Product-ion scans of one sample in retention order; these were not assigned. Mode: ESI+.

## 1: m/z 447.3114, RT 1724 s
{103.0523, 0.010} / {105.0706, 0.134} / {106.0725, 0.018} / {131.0826, 0.007} / {289.1269, 0.008} / {292.1357, 0.008} / {293.2566, 0.008} / {310.6937, 0.007} / {324.1946, 0.030} / {325.2012, 0.014} / {359.1502, 0.009} / {413.3408, 0.008} / {417.3058, 0.011} / {428.2831, 0.016} / {429.0904, 0.009} / {429.2701, 0.009} / {445.3314, 0.028} / {447.3080, 1.000}

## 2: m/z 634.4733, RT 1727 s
{269.1751, 0.133} / {291.2321, 0.241} / {292.2363, 0.135} / {302.1195, 0.400} / {303.1217, 0.122} / {305.2466, 0.195} / {335.2562, 0.436} / {355.2387, 0.401} / {481.3493, 0.460} / {482.3521, 0.147} / {515.2744, 0.135} / {539.3919, 0.188} / {615.4468, 0.467} / {616.4481, 0.199} / {617.4416, 0.128} / {632.1222, 0.181} / {632.4695, 1.000} / {634.4666, 0.256}

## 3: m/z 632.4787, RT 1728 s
{269.1715, 0.159} / {291.2330, 0.226} / {302.1170, 0.246} / {305.2456, 0.115} / {317.2424, 0.119} / {335.2604, 0.260} / {336.2603, 0.124} / {337.2013, 0.163} / {355.2254, 0.411} / {356.2175, 0.148} / {459.2124, 0.165} / {481.3524, 0.465} / {482.3646, 0.134} / {539.3961, 0.214} / {584.3250, 0.104} / {615.4443, 0.576} / {616.4478, 0.386} / {632.4697, 1.000}

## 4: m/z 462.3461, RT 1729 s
{130.0608, 0.013} / {132.0406, 0.016} / {289.2280, 0.154} / {290.2146, 0.015} / {315.1433, 0.025} / {316.1492, 0.040} / {317.1641, 0.032} / {319.1628, 0.014} / {321.2463, 0.020} / {331.1810, 0.077} / {332.1825, 0.043} / {333.1930, 0.136} / {334.2072, 0.025} / {409.3242, 0.016} / {423.2410, 0.025} / {445.2851, 0.023} / {460.3635, 0.114} / {462.3483, 1.000}

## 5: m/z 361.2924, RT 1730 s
{255.2256, 0.187} / {264.1638, 0.164} / {272.1217, 0.150} / {274.1275, 0.157} / {288.1149, 0.167} / {290.1474, 0.184} / {298.1288, 0.154} / {304.1483, 0.167} / {305.1593, 1.000} / {306.1600, 0.181} / {314.3097, 0.164} / {318.1190, 0.174} / {331.1869, 0.227} / {345.2202, 0.298} / {348.2652, 0.191} / {359.1219, 0.214} / {359.2486, 0.408} / {359.7027, 0.184}

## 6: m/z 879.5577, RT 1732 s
{95.0815, 0.173} / {111.1134, 0.097} / {330.1477, 0.200} / {355.2416, 0.466} / {369.2517, 0.099} / {373.2577, 1.000} / {374.2665, 0.192} / {376.3099, 0.113} / {387.2711, 0.468} / {401.2862, 0.153} / {423.3058, 0.233} / {493.4320, 0.103} / {517.2462, 0.142} / {533.3724, 0.101} / {677.8039, 0.126} / {685.5156, 0.138} / {864.5375, 0.144} / {866.5370, 0.097}

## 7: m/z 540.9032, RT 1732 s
{119.0791, 0.085} / {273.2385, 0.275} / {292.0565, 0.180} / {293.1672, 0.114} / {305.2448, 0.100} / {331.2823, 0.124} / {349.2890, 0.089} / {369.2023, 0.167} / {370.1723, 0.108} / {395.2086, 0.334} / {397.2249, 0.111} / {409.2438, 0.085} / {410.2328, 0.134} / {425.2642, 0.098} / {524.4272, 0.090} / {527.3903, 0.137} / {538.5845, 1.000} / {539.3435, 0.228}

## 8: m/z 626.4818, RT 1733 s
{117.0882, 0.083} / {119.0801, 0.087} / {273.2426, 0.109} / {279.1947, 0.100} / {288.1866, 0.063} / {314.1542, 0.065} / {330.1521, 0.123} / {371.2341, 0.072} / {373.3053, 0.072} / {413.3820, 0.081} / {443.2874, 0.087} / {445.3632, 0.073} / {465.3091, 0.056} / {583.3098, 0.056} / {613.2087, 0.056} / {624.3453, 0.078} / {624.5667, 0.094} / {626.4909, 1.000}

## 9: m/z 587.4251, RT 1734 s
{105.0685, 0.274} / {133.0874, 0.434} / {283.1676, 0.261} / {285.2797, 0.321} / {291.2308, 0.558} / {303.2639, 0.204} / {305.2518, 0.321} / {306.2504, 0.196} / {311.1831, 0.911} / {329.3057, 0.311} / {331.2637, 0.385} / {349.2701, 0.298} / {355.2120, 0.314} / {369.2144, 0.229} / {437.3229, 0.348} / {495.3539, 0.315} / {571.4160, 1.000} / {572.4252, 0.381}

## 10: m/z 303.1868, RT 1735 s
{91.0499, 0.641} / {103.0872, 0.410} / {104.0546, 0.667} / {105.0677, 0.846} / {115.0458, 0.551} / {130.0603, 0.603} / {131.0741, 0.372} / {144.0788, 0.692} / {258.1226, 0.333} / {260.1435, 0.526} / {272.2026, 0.385} / {272.3056, 0.500} / {273.1272, 0.513} / {283.1893, 0.590} / {284.2649, 0.551} / {287.2229, 1.000} / {290.1877, 0.667} / {301.1640, 0.975}

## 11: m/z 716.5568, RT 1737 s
{318.1098, 0.583} / {319.1125, 0.207} / {358.1412, 0.430} / {359.1443, 0.124} / {374.1464, 0.138} / {375.1458, 0.100} / {376.1531, 0.683} / {377.1585, 0.164} / {517.3221, 0.243} / {529.2546, 0.239} / {530.2406, 0.096} / {533.2366, 0.110} / {546.2397, 0.102} / {547.2595, 0.175} / {548.2560, 0.132} / {569.4081, 0.121} / {714.2484, 0.216} / {716.5507, 1.000}

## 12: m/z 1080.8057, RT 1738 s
{115.0721, 0.045} / {117.0863, 0.192} / {280.1459, 0.028} / {330.1480, 0.051} / {377.2077, 0.029} / {455.1483, 0.029} / {490.1469, 0.032} / {526.3914, 0.030} / {528.8960, 0.030} / {542.2932, 0.032} / {657.1863, 0.029} / {698.3459, 0.030} / {878.5294, 0.034} / {950.3299, 0.029} / {1063.7882, 0.031} / {1065.7700, 0.035} / {1078.7723, 0.039} / {1080.7972, 1.000}

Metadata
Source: Bacteria (unidentified marine isolate)
Acquired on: micrOTOF-Q II
Sample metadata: setting: cnidarian-associated; method: C18 reverse phase, ESI positive, micrOTOF-Q II; extract: ethyl acetate; insecticidal activity class: C; medium: A1 liquid medium; material: bacterial culture extract
Study: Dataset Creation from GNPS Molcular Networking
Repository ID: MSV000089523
